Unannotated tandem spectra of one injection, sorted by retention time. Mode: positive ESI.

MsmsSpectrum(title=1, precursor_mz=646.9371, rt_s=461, peakList={103.0443: 52, 117.0964: 100, 131.0737: 39, 175.1384: 37, 347.1744: 51, 463.2544: 41, 579.3383: 40, 620.4135: 67, 620.9191: 57, 643.9133: 37})

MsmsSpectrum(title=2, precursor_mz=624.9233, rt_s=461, peakList={103.0448: 25, 117.0951: 45, 175.1366: 30, 303.1471: 26, 361.1818: 20, 419.2264: 21, 535.3052: 22, 598.3953: 35, 622.0289: 100, 623.0311: 26})

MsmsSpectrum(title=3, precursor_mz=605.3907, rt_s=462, peakList={99.0831: 2, 103.0445: 2, 117.0968: 3, 165.0958: 5, 313.2033: 2, 375.2050: 2, 433.2426: 2, 549.3217: 2, 576.3881: 3, 605.3897: 100})

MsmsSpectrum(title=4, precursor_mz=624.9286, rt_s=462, peakList={117.0965: 41, 175.1388: 22, 233.1781: 19, 361.1890: 16, 477.2701: 18, 593.3453: 16, 598.4014: 28, 621.4204: 20, 622.0292: 100, 623.0244: 15})

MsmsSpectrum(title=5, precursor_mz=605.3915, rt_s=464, peakList={99.0853: 2, 103.0462: 2, 117.0957: 2, 165.0963: 2, 491.2855: 2, 576.3801: 2, 576.8890: 2, 603.3701: 2, 603.4145: 3, 605.3902: 100})

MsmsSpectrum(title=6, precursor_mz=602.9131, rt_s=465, peakList={99.0875: 37, 103.0431: 37, 107.0894: 38, 117.0959: 100, 131.0749: 49, 175.1397: 61, 433.2416: 78, 549.3198: 53, 576.3907: 58, 599.9053: 64})

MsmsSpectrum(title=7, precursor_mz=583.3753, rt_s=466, peakList={117.0965: 2, 131.0777: 3, 175.1378: 4, 313.2072: 2, 389.2219: 2, 554.3714: 3, 554.8743: 3, 555.3698: 3, 563.3376: 2, 583.3774: 100})

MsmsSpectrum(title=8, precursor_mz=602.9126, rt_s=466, peakList={103.0440: 43, 115.0800: 46, 117.0964: 100, 135.1059: 48, 175.1363: 52, 549.3202: 59, 576.8687: 43, 599.4048: 51, 599.9038: 58, 601.3883: 49})

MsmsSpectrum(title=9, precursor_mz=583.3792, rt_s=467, peakList={175.1411: 3, 233.1768: 2, 331.2067: 2, 389.2119: 3, 505.2943: 2, 554.3780: 3, 554.8686: 4, 555.3802: 3, 563.3334: 2, 583.3765: 100})

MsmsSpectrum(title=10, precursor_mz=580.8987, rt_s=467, peakList={117.0607: 38, 131.0762: 55, 175.1360: 91, 389.2148: 49, 506.3054: 38, 554.3738: 100, 554.8712: 53, 563.3480: 49, 564.3403: 37, 577.3992: 44})

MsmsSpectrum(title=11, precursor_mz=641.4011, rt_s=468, peakList={117.0978: 5, 131.0742: 29, 605.3889: 26, 605.8889: 20, 606.3967: 8, 638.3939: 8, 638.8983: 9, 639.4032: 8, 641.3989: 100})

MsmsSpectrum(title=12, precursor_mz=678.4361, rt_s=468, peakList={99.0834: 4, 103.0822: 4, 117.0970: 5, 131.0749: 8, 175.1375: 7, 642.4257: 10, 642.9289: 6, 675.4080: 4, 676.4460: 3, 678.4367: 100})

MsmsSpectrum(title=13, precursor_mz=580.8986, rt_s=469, peakList={117.0956: 31, 131.0752: 46, 313.1987: 40, 505.2998: 37, 554.3751: 100, 554.8762: 85, 564.3444: 32, 577.3698: 42})

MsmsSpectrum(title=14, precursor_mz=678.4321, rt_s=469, peakList={108.0913: 2, 115.0795: 2, 117.0939: 7, 131.0773: 5, 175.1364: 4, 642.4161: 5, 643.4351: 3, 678.4353: 100})

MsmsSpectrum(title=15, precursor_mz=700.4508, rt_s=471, peakList={81.0361: 2, 117.0949: 5, 157.1271: 2, 175.1373: 3, 186.1325: 2, 233.1769: 2, 389.2567: 2, 449.2336: 2, 671.9371: 2, 700.4489: 100})

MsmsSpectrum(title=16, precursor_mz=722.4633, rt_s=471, peakList={103.0426: 3, 117.0955: 5, 157.1087: 2, 175.1369: 3, 186.1294: 3, 233.1766: 3, 319.1412: 2, 667.3963: 3, 693.4630: 2, 722.4630: 100})

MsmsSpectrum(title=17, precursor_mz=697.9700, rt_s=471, peakList={103.0444: 41, 117.0964: 100, 157.1263: 59, 175.1374: 89, 186.1294: 43, 391.1946: 37, 449.2363: 37, 671.4574: 47, 681.4084: 44, 694.4669: 93})

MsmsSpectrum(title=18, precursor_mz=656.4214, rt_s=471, peakList={87.0490: 1, 115.0781: 1, 117.0970: 5, 131.0743: 2, 157.1269: 2, 175.1384: 5, 233.1767: 3, 620.4171: 3, 627.4180: 2, 656.4231: 100})

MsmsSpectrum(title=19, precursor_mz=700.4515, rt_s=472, peakList={103.0453: 2, 117.0962: 6, 131.0748: 3, 157.1072: 2, 175.1379: 3, 233.1777: 3, 333.1514: 3, 391.1967: 3, 671.4478: 3, 700.4503: 100})

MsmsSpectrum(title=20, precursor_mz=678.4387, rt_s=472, peakList={87.0486: 2, 103.0443: 2, 117.0961: 5, 157.1250: 3, 175.1358: 2, 233.1771: 2, 313.2053: 2, 405.2142: 2, 649.4344: 2, 678.4367: 100})

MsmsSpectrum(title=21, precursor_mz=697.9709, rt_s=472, peakList={99.0848: 29, 117.0949: 100, 175.1363: 64, 233.1788: 33, 333.1576: 36, 449.2437: 31, 671.4494: 28, 671.9509: 32, 681.3922: 29, 694.4683: 88})

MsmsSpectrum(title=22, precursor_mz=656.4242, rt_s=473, peakList={117.0958: 6, 131.0748: 2, 175.1385: 3, 233.1795: 3, 291.2216: 2, 303.1456: 2, 361.1887: 2, 627.4248: 3, 651.3900: 2, 656.4240: 100})

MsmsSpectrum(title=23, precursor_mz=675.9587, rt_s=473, peakList={99.0862: 36, 103.0444: 26, 115.0782: 28, 117.0960: 90, 175.1365: 100, 233.1799: 52, 405.2081: 30, 579.3400: 28, 649.4432: 45, 649.9410: 28})

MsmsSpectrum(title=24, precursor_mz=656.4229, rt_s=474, peakList={117.0959: 4, 175.1376: 3, 361.1898: 2, 419.2347: 1, 477.2673: 1, 593.3485: 1, 620.4062: 1, 627.4250: 3, 651.3968: 1, 656.4227: 100})

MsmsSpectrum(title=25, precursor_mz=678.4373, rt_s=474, peakList={103.0425: 2, 117.0959: 2, 157.1071: 3, 175.1379: 4, 313.1987: 2, 347.1697: 2, 389.2511: 2, 463.2527: 2, 579.3384: 3, 678.4363: 100})

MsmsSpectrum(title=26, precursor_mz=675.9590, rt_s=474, peakList={117.0947: 100, 157.1082: 49, 157.1258: 51, 175.1370: 100, 233.1796: 64, 579.3361: 44, 637.3768: 58, 649.9425: 56, 672.4470: 81, 672.9519: 49})

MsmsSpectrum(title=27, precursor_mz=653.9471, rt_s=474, peakList={103.0436: 40, 117.0955: 100, 157.1079: 29, 175.1355: 75, 233.1766: 66, 331.2156: 30, 361.1872: 33, 419.2289: 34, 477.2712: 33, 627.4213: 46})

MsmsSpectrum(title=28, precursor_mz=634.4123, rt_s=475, peakList={81.0375: 2, 117.0962: 4, 175.1352: 3, 233.1809: 3, 313.2035: 2, 447.2932: 2, 491.2847: 2, 549.3198: 2, 631.4529: 1, 634.4095: 100})

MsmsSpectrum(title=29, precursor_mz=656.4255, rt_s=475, peakList={103.0427: 2, 117.0954: 5, 175.1380: 2, 361.1817: 2, 389.2521: 2, 419.2311: 2, 593.3564: 2, 627.4182: 2, 651.3936: 3, 656.4246: 100})

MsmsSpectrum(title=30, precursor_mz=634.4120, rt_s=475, peakList={117.0950: 4, 157.1272: 2, 175.1366: 3, 375.1963: 2, 433.2439: 3, 491.2842: 2, 549.3314: 2, 605.4070: 2, 631.4062: 2, 634.4103: 100})

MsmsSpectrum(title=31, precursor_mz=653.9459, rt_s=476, peakList={103.0447: 34, 117.0965: 100, 175.1364: 60, 233.1789: 52, 361.1852: 42, 389.2553: 52, 593.3500: 48, 627.4275: 33, 650.4352: 55, 651.3943: 35})

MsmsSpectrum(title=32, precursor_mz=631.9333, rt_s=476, peakList={103.0446: 69, 117.0957: 100, 157.1091: 58, 175.1356: 67, 389.2511: 43, 433.2422: 56, 491.2806: 50, 549.3271: 58, 605.4121: 75, 605.9101: 45})

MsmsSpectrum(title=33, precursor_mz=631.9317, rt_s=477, peakList={99.0872: 36, 103.0451: 56, 117.0962: 100, 175.1369: 80, 389.2545: 35, 491.2841: 47, 549.3327: 36, 605.4133: 56, 605.9117: 53, 607.3649: 47})

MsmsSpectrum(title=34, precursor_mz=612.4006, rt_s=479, peakList={117.0953: 5, 131.0754: 2, 175.1398: 2, 233.1764: 3, 447.2583: 3, 583.3895: 5, 583.9052: 3, 612.3989: 100})

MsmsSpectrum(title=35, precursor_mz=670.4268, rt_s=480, peakList={103.0425: 7, 131.0730: 21, 175.1351: 11, 634.4100: 23, 634.9130: 14, 635.4267: 9, 667.4114: 10, 667.9160: 13, 668.4190: 8, 670.4234: 100})

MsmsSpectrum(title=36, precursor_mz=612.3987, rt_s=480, peakList={117.0952: 4, 175.1374: 2, 184.0788: 2, 389.2187: 3, 389.2535: 2, 447.2583: 2, 583.3902: 4, 583.8926: 2, 584.4001: 2, 612.3980: 100})

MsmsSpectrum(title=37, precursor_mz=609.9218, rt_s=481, peakList={117.0955: 35, 157.1258: 35, 313.2009: 46, 389.2251: 49, 447.2703: 47, 505.3052: 38, 563.3407: 36, 583.3954: 100, 583.8957: 67, 607.3880: 42})

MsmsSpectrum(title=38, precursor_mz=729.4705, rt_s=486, peakList={117.0966: 6, 157.1070: 3, 157.1269: 3, 175.1375: 6, 233.1789: 2, 389.2532: 3, 391.1981: 2, 447.2916: 3, 681.4034: 3, 729.4709: 100})

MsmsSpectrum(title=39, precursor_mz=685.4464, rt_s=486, peakList={117.0957: 3, 175.1373: 4, 186.1287: 4, 233.1771: 3, 389.2546: 2, 419.2258: 2, 477.2695: 2, 535.3073: 2, 593.3575: 2, 685.4468: 100})

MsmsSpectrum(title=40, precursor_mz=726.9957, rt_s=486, peakList={117.0962: 41, 157.1080: 34, 157.1276: 34, 175.1375: 61, 186.1297: 31, 389.2540: 23, 681.4087: 25, 723.4806: 100, 723.9896: 59, 724.4952: 33})

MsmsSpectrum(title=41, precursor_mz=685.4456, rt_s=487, peakList={99.0843: 2, 103.0436: 3, 117.0964: 4, 175.1364: 3, 361.1876: 2, 389.2579: 2, 535.3087: 2, 593.3497: 3, 651.3924: 2, 685.4446: 100})

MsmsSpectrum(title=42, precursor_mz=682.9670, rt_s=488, peakList={103.0437: 58, 117.0959: 100, 175.1376: 99, 233.1765: 45, 419.2248: 46, 505.3388: 43, 593.3485: 42, 652.3988: 40, 656.4454: 44, 679.4595: 99})

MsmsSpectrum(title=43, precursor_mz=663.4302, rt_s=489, peakList={103.0444: 2, 117.0958: 5, 157.1268: 2, 175.1379: 3, 389.2534: 4, 433.2464: 2, 491.2821: 2, 607.3621: 3, 634.4316: 2, 663.4314: 100})

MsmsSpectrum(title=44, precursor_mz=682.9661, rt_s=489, peakList={117.0953: 50, 133.0894: 18, 175.1375: 36, 233.1771: 34, 389.2501: 21, 535.3152: 26, 593.3538: 25, 651.3991: 28, 679.4575: 100, 679.9584: 28})

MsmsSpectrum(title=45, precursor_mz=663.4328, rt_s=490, peakList={103.0448: 3, 117.0954: 5, 175.1370: 3, 375.2054: 2, 389.2504: 3, 433.2405: 3, 491.2861: 3, 505.3379: 2, 549.3297: 2, 663.4315: 100})

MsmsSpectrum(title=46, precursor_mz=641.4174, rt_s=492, peakList={115.0806: 2, 117.0933: 4, 175.1374: 4, 313.1971: 2, 389.2186: 2, 447.2626: 2, 563.3405: 3, 612.4096: 4, 612.9109: 2, 641.4192: 100})

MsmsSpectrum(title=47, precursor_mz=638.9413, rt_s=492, peakList={99.0857: 41, 117.0585: 34, 117.0955: 100, 157.1266: 32, 175.1381: 60, 389.2168: 48, 389.2534: 44, 505.2910: 36, 612.4086: 74, 635.4315: 39})

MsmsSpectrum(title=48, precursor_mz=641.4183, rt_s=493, peakList={117.0595: 2, 117.0972: 4, 133.0909: 2, 175.1369: 3, 447.2552: 2, 505.3021: 3, 612.4168: 4, 612.9170: 3, 621.3855: 2, 641.4188: 100})

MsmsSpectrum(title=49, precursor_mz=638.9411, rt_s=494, peakList={117.0588: 46, 117.0973: 85, 157.1261: 52, 175.1357: 100, 389.2224: 53, 447.2585: 56, 563.3410: 49, 612.4122: 65, 635.4244: 61, 635.7377: 55})

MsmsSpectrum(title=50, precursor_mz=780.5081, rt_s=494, peakList={99.0842: 3, 115.0798: 3, 117.0959: 8, 157.1073: 4, 157.1272: 3, 175.1367: 8, 186.1261: 3, 233.1784: 2, 778.8579: 3, 780.5054: 100})

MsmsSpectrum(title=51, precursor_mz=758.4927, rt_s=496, peakList={117.0961: 8, 157.1118: 3, 157.1224: 3, 158.0807: 3, 175.1366: 6, 186.1282: 5, 389.2604: 3, 391.1949: 3, 623.3575: 3, 758.4907: 100})

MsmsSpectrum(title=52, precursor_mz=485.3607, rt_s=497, peakList={483.3776: 16, 485.3626: 100})

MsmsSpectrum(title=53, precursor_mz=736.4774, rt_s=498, peakList={117.0960: 8, 157.1268: 3, 175.1372: 5, 186.1277: 3, 215.1494: 3, 233.1762: 3, 389.2521: 4, 447.2939: 3, 695.4253: 3, 736.4781: 100})

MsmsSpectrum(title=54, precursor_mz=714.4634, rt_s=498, peakList={117.0959: 6, 157.1078: 3, 175.1363: 5, 186.1274: 4, 233.1773: 2, 313.2045: 2, 389.2519: 3, 651.3914: 3, 709.4333: 4, 714.4651: 100})

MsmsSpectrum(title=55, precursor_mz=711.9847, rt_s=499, peakList={103.0439: 30, 117.0956: 100, 157.1067: 30, 175.1371: 82, 186.1279: 47, 233.1790: 34, 389.2533: 32, 447.2917: 30, 651.3925: 35, 709.4358: 35})

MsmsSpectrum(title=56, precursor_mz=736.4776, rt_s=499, peakList={103.0446: 5, 117.0951: 10, 175.1349: 6, 186.1307: 4, 233.1772: 4, 389.2545: 6, 447.2928: 6, 521.2969: 3, 695.4133: 4, 736.4765: 100})

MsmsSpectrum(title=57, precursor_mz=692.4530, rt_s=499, peakList={103.0425: 2, 117.0956: 5, 175.1371: 4, 375.1985: 2, 389.2512: 3, 447.2899: 2, 549.3281: 2, 607.3676: 3, 665.4067: 2, 692.4518: 100})

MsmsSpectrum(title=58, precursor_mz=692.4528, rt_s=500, peakList={103.0438: 3, 117.0961: 8, 175.1362: 3, 389.2556: 2, 433.2456: 3, 491.2826: 3, 549.3262: 3, 607.3652: 2, 665.4017: 2, 692.4522: 100})

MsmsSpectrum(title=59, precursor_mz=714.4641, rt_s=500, peakList={117.0963: 5, 157.1098: 3, 175.1357: 3, 233.1788: 3, 361.1862: 3, 389.2519: 3, 419.2269: 3, 535.3079: 3, 593.3517: 3, 714.4648: 100})

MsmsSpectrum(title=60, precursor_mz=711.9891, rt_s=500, peakList={99.0860: 36, 117.0950: 81, 175.1368: 46, 419.2264: 38, 505.3377: 29, 708.4791: 100, 708.7924: 49, 708.9907: 29, 709.1246: 51, 709.4456: 65})

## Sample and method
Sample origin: Mus musculus
Acquired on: impact
Infection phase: post
Extract: 50% methanol
Latitude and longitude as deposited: 32.84 N, 117.26 W
Time: day 14 post-infection
Treatment: Trypanosoma cruzi infection (CL+Luc)
Health: Chagas disease (infected)
Method: LC-MS C18 positive ESI, maXis Impact
Material: feces
Tags: Chagas, fecal, Trypanosoma cruzi
